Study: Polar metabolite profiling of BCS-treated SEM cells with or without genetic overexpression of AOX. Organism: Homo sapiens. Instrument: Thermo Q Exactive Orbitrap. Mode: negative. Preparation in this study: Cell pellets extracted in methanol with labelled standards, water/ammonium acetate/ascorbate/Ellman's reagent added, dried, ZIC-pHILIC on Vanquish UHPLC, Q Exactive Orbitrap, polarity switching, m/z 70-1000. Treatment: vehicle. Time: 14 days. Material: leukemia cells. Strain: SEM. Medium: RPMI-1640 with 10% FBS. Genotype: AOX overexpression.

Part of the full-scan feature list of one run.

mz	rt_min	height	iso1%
365.036	7.05	9.3e5	-
87.009	7.05	6.3e5	-
108.003	7.05	7.5e4	-
138.015	7.08	5.2e4	-
347.026	7.10	6.9e5	-
226.996	7.10	2.6e5	-
364.052	7.10	1.5e5	-
181.012	7.10	6.9e4	-
201.025	7.13	5.4e5	-
355.052	7.13	5.1e5	16
337.041	7.13	1.5e5	-
141.017	7.13	1.2e5	-
209.003	7.13	1.1e5	-
174.992	7.13	1.0e5	-
132.982	7.13	1.0e5	-
217.003	7.13	8.3e4	-
203.023	7.13	6.1e4	-
812.922	7.13	5.4e4	-
320.062	7.15	6.5e5	14
302.052	7.15	5.4e5	-
121.029	7.16	1.2e6	-
189.004	7.16	5.9e5	-
555.003	7.16	1.6e5	-
595.975	7.16	1.4e5	-
338.072	7.16	1.2e5	-
319.078	7.16	9.5e4	-
446.981	7.16	7.1e4	-
173.118	7.16	6.5e4	-
576.985	7.16	6.4e4	-
259.046	7.16	5.2e4	-
207.023	7.16	5.2e4	-
364.954	7.17	3.5e5	-
468.965	7.17	7.1e4	-
752.977	7.18	1.2e6	31
730.992	7.18	9.5e5	39
123.999	7.18	8.0e5	-
386.972	7.18	4.7e5	17
323.062	7.18	4.5e5	-
291.008	7.18	2.9e5	-
189.040	7.18	2.1e5	-
333.046	7.18	1.8e5	-
368.992	7.18	1.6e5	-
177.092	7.18	1.1e5	-
206.031	7.18	8.0e4	-
141.019	7.18	7.2e4	-
351.960	7.18	6.6e4	-
442.969	7.18	6.3e4	-
576.079	7.18	6.2e4	-
154.996	7.18	6.0e4	-
183.078	7.18	5.9e4	-
143.035	7.18	5.9e4	-
169.098	7.18	5.6e4	-
557.019	7.20	3.1e5	37
322.996	7.20	2.1e5	-
365.945	7.20	8.7e4	-
520.960	7.20	5.3e4	-
119.035	7.21	1.2e6	-
101.024	7.21	1.0e6	-
120.999	7.21	8.5e5	-
593.959	7.21	6.3e5	30
565.005	7.21	5.3e5	27
378.988	7.21	3.3e5	-
203.020	7.21	2.6e5	-
91.249	7.21	2.4e5	-
116.035	7.21	2.4e5	-
774.959	7.21	2.2e5	-
249.062	7.21	2.1e5	-
373.022	7.21	1.5e5	-
744.989	7.21	1.4e5	-
340.991	7.21	1.4e5	-
342.982	7.21	1.4e5	-
533.983	7.21	1.3e5	-
280.069	7.21	1.3e5	-
165.067	7.21	1.2e5	-
564.009	7.21	1.1e5	-
407.063	7.21	1.1e5	-
389.016	7.21	1.1e5	-
273.073	7.21	1.0e5	-
231.051	7.21	9.7e4	-
402.946	7.21	9.0e4	-
389.052	7.21	8.8e4	-
557.984	7.21	8.3e4	-
111.020	7.21	8.1e4	-
429.051	7.21	7.9e4	-
439.045	7.21	6.8e4	-
133.050	7.21	6.8e4	-
103.004	7.21	6.8e4	-
385.089	7.21	6.4e4	-
369.987	7.21	6.1e4	-
362.042	7.21	5.5e4	-
304.067	7.21	5.2e4	-
381.969	7.22	1.7e5	-
116.072	7.23	1.1e6	10
75.009	7.23	8.2e5	-
177.040	7.23	6.1e5	-
171.066	7.23	2.7e5	-
122.007	7.23	2.7e5	-
110.025	7.23	2.0e5	-
207.051	7.23	1.8e5	-
201.113	7.23	1.3e5	-
137.024	7.23	1.2e5	-
201.981	7.23	1.2e5	-
131.071	7.23	1.1e5	-
291.035	7.23	8.9e4	-
293.997	7.23	7.5e4	-
364.943	7.25	4.4e5	-
580.004	7.25	6.3e4	-
409.043	7.25	9.1e5	-
260.993	7.25	7.2e5	-
426.937	7.25	6.2e5	-
275.979	7.25	5.3e5	-
228.012	7.25	4.8e5	-
122.991	7.25	4.7e5	-
142.015	7.25	3.5e5	-
363.038	7.25	3.5e5	-
406.993	7.25	3.4e5	23
408.047	7.25	2.6e5	-
319.048	7.25	2.4e5	-
782.949	7.25	2.4e5	-
276.987	7.25	2.4e5	-
368.983	7.25	2.1e5	-
127.004	7.25	2.0e5	-
182.995	7.25	2.0e5	-
126.020	7.25	1.9e5	-
379.978	7.25	1.8e5	-
245.015	7.25	1.6e5	-
187.025	7.25	1.6e5	-
425.003	7.25	1.6e5	-
416.947	7.25	1.4e5	-
127.076	7.25	1.4e5	-
241.035	7.25	1.2e5	-
407.027	7.25	1.2e5	-
237.487	7.25	1.0e5	-
173.082	7.25	9.9e4	-
277.056	7.25	9.8e4	-
135.045	7.25	9.7e4	-
155.071	7.25	9.6e4	-
240.012	7.25	9.2e4	-
100.012	7.25	9.0e4	-
288.975	7.25	8.8e4	-
571.017	7.25	8.3e4	-
244.007	7.25	8.3e4	-
259.130	7.25	8.2e4	-
229.083	7.25	8.0e4	-
243.023	7.25	7.5e4	-
113.061	7.25	6.2e4	-
287.041	7.25	6.0e4	-
518.962	7.27	3.4e5	22
365.053	7.27	1.6e5	-
335.060	7.27	8.4e4	-
152.996	7.28	8.5e5	-
241.020	7.28	7.2e5	-
150.002	7.28	5.8e5	-
197.031	7.28	4.7e5	-
115.004	7.28	4.5e5	-
292.011	7.28	3.2e5	-
294.993	7.28	3.1e5	11
579.001	7.28	2.2e5	-
296.476	7.28	2.0e5	-
334.990	7.28	1.5e5	-
219.015	7.28	1.1e5	-
298.003	7.28	1.0e5	-
217.016	7.28	9.8e4	-
348.996	7.28	5.7e4	-
126.905	7.30	7.1e5	-
112.988	7.30	5.8e5	-
405.028	7.30	4.5e5	-
245.039	7.30	4.2e5	17
187.098	7.30	3.8e5	-
151.026	7.30	2.2e5	-
431.095	7.30	1.8e5	-
274.481	7.30	1.4e5	-
423.060	7.30	1.2e5	-
343.029	7.30	1.1e5	-
209.003	7.30	9.8e4	-
525.045	7.30	9.1e4	-
200.174	7.30	9.0e4	-
507.035	7.30	6.8e4	-
465.068	7.30	6.7e4	-
149.045	7.30	6.6e4	-
228.996	7.30	6.4e4	-
118.014	7.30	6.4e4	-
144.002	7.30	6.0e4	-
355.001	7.30	5.5e4	-
362.993	7.32	1.1e6	14
380.986	7.32	7.0e5	-
586.993	7.32	5.7e5	-
260.993	7.32	2.9e5	-
426.938	7.32	1.8e5	-
318.932	7.32	1.7e5	-
410.047	7.32	1.3e5	-
389.819	7.32	6.2e4	-
157.123	7.33	1.2e6	-
94.981	7.33	1.1e6	-
123.015	7.33	5.7e5	-
229.986	7.33	4.5e5	-
367.006	7.33	3.6e5	-
350.976	7.33	2.6e5	-
136.040	7.33	2.1e5	-
502.980	7.33	1.8e5	-
185.155	7.33	1.7e5	-
123.009	7.33	1.4e5	-
199.991	7.33	1.4e5	-
387.821	7.33	1.3e5	-
378.031	7.33	8.6e4	-
305.052	7.33	8.4e4	-
608.975	7.33	7.4e4	-
281.028	7.33	6.8e4	-
421.002	7.33	6.5e4	-
493.063	7.33	5.5e4	-
265.056	7.35	2.3e5	-
319.987	7.35	6.2e4	-
120.070	7.35	9.6e5	-
115.076	7.35	8.8e5	-
124.023	7.35	3.2e5	-
106.996	7.35	1.7e5	-
183.988	7.35	1.2e5	-
129.025	7.35	1.1e5	-
303.044	7.35	9.5e4	-
166.015	7.35	8.5e4	-
139.998	7.35	7.6e4	-
382.983	7.35	7.1e4	-
297.153	7.35	6.8e4	-
172.142	7.35	6.7e4	-
241.145	7.35	6.6e4	-
223.134	7.35	6.3e4	-
361.039	7.35	6.1e4	-
278.013	7.35	5.9e4	-
291.160	7.35	5.8e4	-
111.020	7.35	5.8e4	-
191.032	7.35	5.5e4	-
549.025	7.35	5.3e4	-
143.108	7.38	1.1e6	-
138.002	7.38	1.1e6	-
170.008	7.38	1.2e5	-
215.020	7.38	1.2e5	-
122.033	7.38	7.9e4	-
371.974	7.38	6.7e4	-
368.010	7.38	6.3e4	-
402.107	7.38	5.6e4	-
387.018	7.38	5.4e4	-
169.098	7.38	5.3e4	-
151.061	7.40	2.7e5	-
182.999	7.40	1.5e5	-
113.024	7.40	1.1e5	-
423.039	7.40	1.1e5	-
276.987	7.42	2.1e5	-
335.059	7.42	6.4e4	-
275.979	7.43	9.4e5	-
273.976	7.43	9.0e5	-
110.991	7.43	8.9e5	-
228.012	7.43	6.0e5	-
586.992	7.43	5.2e5	-
362.993	7.43	4.1e5	-
275.013	7.43	3.3e5	-
352.971	7.43	3.2e5	-
426.937	7.43	3.1e5	-
321.985	7.43	2.7e5	-
168.008	7.43	2.5e5	-
197.977	7.43	1.9e5	-
164.989	7.43	1.9e5	-
416.947	7.43	1.8e5	-
74.991	7.43	1.8e5	-
398.957	7.43	1.6e5	-
381.990	7.43	1.6e5	-
277.995	7.43	1.6e5	-
141.019	7.43	1.5e5	-
197.995	7.43	1.4e5	-
460.900	7.43	1.0e5	18
197.979	7.43	8.6e4	-
207.023	7.43	7.9e4	-
220.147	7.43	7.9e4	-
124.018	7.43	7.8e4	-
81.046	7.43	6.9e4	-
179.035	7.43	5.4e4	-
171.030	7.45	8.5e5	-
461.074	7.45	7.5e5	22
117.056	7.45	5.8e4	-
479.084	7.47	2.1e5	18
487.093	7.47	8.7e4	-
531.117	7.47	8.4e4	-
443.013	7.47	5.7e4	-
89.024	7.48	1.2e6	5
112.988	7.48	5.4e5	-
199.170	7.48	5.1e5	-
87.045	7.48	3.8e5	-
220.179	7.48	3.2e5	-
305.032	7.48	2.3e5	17
356.998	7.48	2.2e5	-
460.078	7.48	2.1e5	-
458.902	7.48	2.1e5	-
355.052	7.48	1.6e5	-
135.945	7.48	1.6e5	-
158.127	7.48	1.5e5	-
98.025	7.48	1.4e5	-
303.035	7.48	1.3e5	-
375.074	7.48	1.3e5	-
235.170	7.48	1.2e5	-
198.986	7.48	1.2e5	-
179.056	7.48	1.2e5	-
453.088	7.48	1.1e5	-
144.111	7.48	1.1e5	-
118.041	7.48	1.1e5	-
263.066	7.48	9.5e4	-
209.003	7.48	9.0e4	-
527.043	7.48	8.6e4	-
169.098	7.48	7.9e4	-
323.043	7.48	7.8e4	-
287.058	7.48	7.7e4	-
269.212	7.48	7.5e4	-
469.084	7.48	6.9e4	-
208.986	7.48	6.6e4	-
221.155	7.48	6.4e4	-
187.061	7.48	6.1e4	-
100.004	7.48	5.8e4	-
413.058	7.48	5.5e4	-
348.029	7.48	5.5e4	-
362.993	7.50	6.6e5	-
350.976	7.50	5.1e5	-
275.013	7.50	5.0e5	-
229.986	7.50	5.0e5	-
586.992	7.50	4.4e5	37
625.952	7.50	2.9e5	-
304.036	7.50	7.7e4	-
123.015	7.50	9.2e5	-
101.061	7.50	3.5e5	-
169.000	7.50	1.5e5	-
169.087	7.50	1.1e5	-
298.047	7.50	1.0e5	-
219.032	7.50	1.0e5	-
207.034	7.50	9.2e4	-
116.080	7.50	7.5e4	-
225.150	7.50	6.7e4	-
320.043	7.50	5.3e4	-
144.030	7.53	9.6e4	-
166.040	7.53	9.4e4	-
155.071	7.53	8.6e4	-
334.996	7.53	7.9e4	-
199.134	7.53	7.8e4	-
170.028	7.53	6.8e4	-
99.045	7.53	6.2e4	-
260.992	7.55	6.6e5	-
586.993	7.55	5.0e5	-
362.993	7.55	4.5e5	-
229.986	7.55	4.3e5	-
350.976	7.55	4.3e5	-
274.000	7.55	4.3e5	-
275.013	7.55	3.6e5	-
426.937	7.55	3.5e5	-
276.987	7.55	3.1e5	-
416.947	7.55	1.8e5	-
261.980	7.55	1.6e5	-
367.990	7.55	5.6e4	-
372.067	7.55	5.1e4	-
206.031	7.55	1.2e6	-
80.965	7.55	7.6e5	-
476.085	7.55	1.7e5	-
189.091	7.55	1.6e5	-
405.047	7.55	1.4e5	-
149.046	7.55	1.1e5	-
249.170	7.55	8.2e4	-
277.943	7.55	6.7e4	-
93.001	7.55	6.7e4	-
118.030	7.55	5.7e4	-
406.043	7.57	4.3e5	-
143.108	7.58	9.4e5	-
138.986	7.58	7.8e5	-
297.047	7.58	5.2e5	-
259.977	7.58	4.5e5	-
223.028	7.58	2.6e5	-
371.066	7.58	1.5e5	-
197.996	7.58	1.2e5	-
213.186	7.58	1.2e5	-
183.103	7.58	1.0e5	-
212.075	7.58	8.9e4	-
168.984	7.58	6.3e4	-
198.060	7.58	5.7e4	-
509.033	7.58	5.6e4	-
475.089	7.58	5.2e4	-
424.054	7.60	1.5e5	-
197.977	7.60	1.3e5	-
291.008	7.60	1.0e5	-
398.057	7.60	7.1e4	-
405.059	7.60	5.7e4	-
75.009	7.63	8.8e5	-
372.971	7.63	2.0e5	17
784.155	7.63	1.6e5	31
88.988	7.63	1.3e5	-
191.011	7.63	6.3e4	-
464.991	7.63	5.8e4	28
221.082	7.63	5.7e4	-
276.016	7.63	5.2e4	-
330.047	7.65	9.7e4	-
89.024	7.65	1.2e6	-
143.108	7.65	9.2e5	-
401.057	7.65	4.1e5	18
347.026	7.65	3.0e5	-
425.057	7.65	1.3e5	-
170.993	7.65	9.4e4	-
111.045	7.65	5.9e4	-
